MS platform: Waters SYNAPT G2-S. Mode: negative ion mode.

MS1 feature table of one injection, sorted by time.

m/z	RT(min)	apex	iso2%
316.870	13.47	6.4e2	-
296.868	13.47	3.6e2	-
118.967	13.47	3.5e2	-
164.928	13.55	1.3e3	-
200.881	13.55	1.3e3	-
136.892	13.55	1.2e3	-
118.927	13.55	7.4e2	-
184.876	13.55	6.9e2	-
135.971	13.55	4.8e2	-
246.886	13.55	4.7e2	-
149.995	13.61	8.9e2	-
168.990	13.61	8.1e2	-
240.910	13.61	7.8e2	-
245.067	13.61	6.9e2	-
173.871	13.61	6.3e2	-
265.828	13.61	5.0e2	-
229.874	13.61	5.0e2	-
185.884	13.61	3.8e2	-
407.820	13.61	2.6e2	-
401.803	13.61	2.5e2	-
307.855	13.68	1.3e3	19
135.902	13.68	9.6e2	-
246.074	13.68	5.9e2	-
206.973	13.68	5.7e2	-
605.756	13.68	4.9e2	-
166.911	13.68	4.6e2	-
416.846	13.68	4.2e2	-
375.841	13.68	3.8e2	-
311.832	13.68	3.5e2	-
215.867	13.68	2.6e2	-
162.934	13.68	2.5e2	-
426.811	13.68	2.2e2	-
592.725	13.68	1.9e2	-
143.935	13.74	1.3e3	-
371.900	13.74	1.1e3	-
350.857	13.74	1.1e3	-
263.866	13.74	1.1e3	-
291.883	13.74	8.1e2	-
323.855	13.74	7.2e2	-
359.870	13.74	6.3e2	-
294.829	13.74	6.3e2	-
459.831	13.74	6.2e2	-
161.926	13.74	5.7e2	-
271.875	13.74	5.6e2	-
278.853	13.74	5.6e2	-
225.897	13.74	5.4e2	-
233.930	13.74	5.2e2	-
237.907	13.74	5.0e2	-
463.769	13.74	4.6e2	-
407.814	13.74	4.0e2	-
495.738	13.74	4.0e2	-
537.768	13.74	4.0e2	-
152.923	13.74	3.5e2	-
550.797	13.74	3.3e2	-
437.810	13.74	2.9e2	-
543.790	13.74	2.7e2	-
469.778	13.74	2.6e2	-
205.934	13.74	2.2e2	-
634.754	13.74	1.9e2	-
174.878	13.74	1.6e2	-
197.909	13.74	1.6e2	-
207.931	13.80	1.5e3	-
492.803	13.80	9.2e2	-
218.868	13.80	8.6e2	-
482.810	13.80	8.5e2	-
149.908	13.80	8.1e2	-
427.858	13.80	6.7e2	-
395.781	13.80	6.7e2	-
163.941	13.80	6.2e2	-
443.829	13.80	5.1e2	-
342.825	13.80	4.7e2	-
191.936	13.80	4.5e2	-
260.863	13.80	3.5e2	-
486.790	13.80	3.3e2	-
631.713	13.80	3.1e2	-
595.694	13.80	3.0e2	-
498.781	13.80	3.0e2	-
776.634	13.80	3.0e2	-
576.756	13.80	2.9e2	-
422.822	13.80	2.2e2	-
305.860	13.80	2.0e2	-
167.918	13.88	9.0e2	-
211.908	13.88	6.3e2	-
556.816	13.88	5.5e2	-
418.842	13.88	5.0e2	-
439.889	13.88	4.7e2	-
146.931	13.88	4.4e2	-
346.839	13.88	4.3e2	-
290.884	13.88	3.6e2	-
624.800	13.88	3.5e2	-
531.753	13.88	2.9e2	-
245.895	13.88	2.7e2	-
388.801	13.88	2.7e2	-
563.833	13.88	2.6e2	-
560.789	13.88	2.2e2	-
660.717	13.88	1.9e2	-
151.897	13.88	1.6e2	-
424.817	13.94	1.6e3	-
488.826	13.94	1.2e3	-
618.785	13.94	6.7e2	-
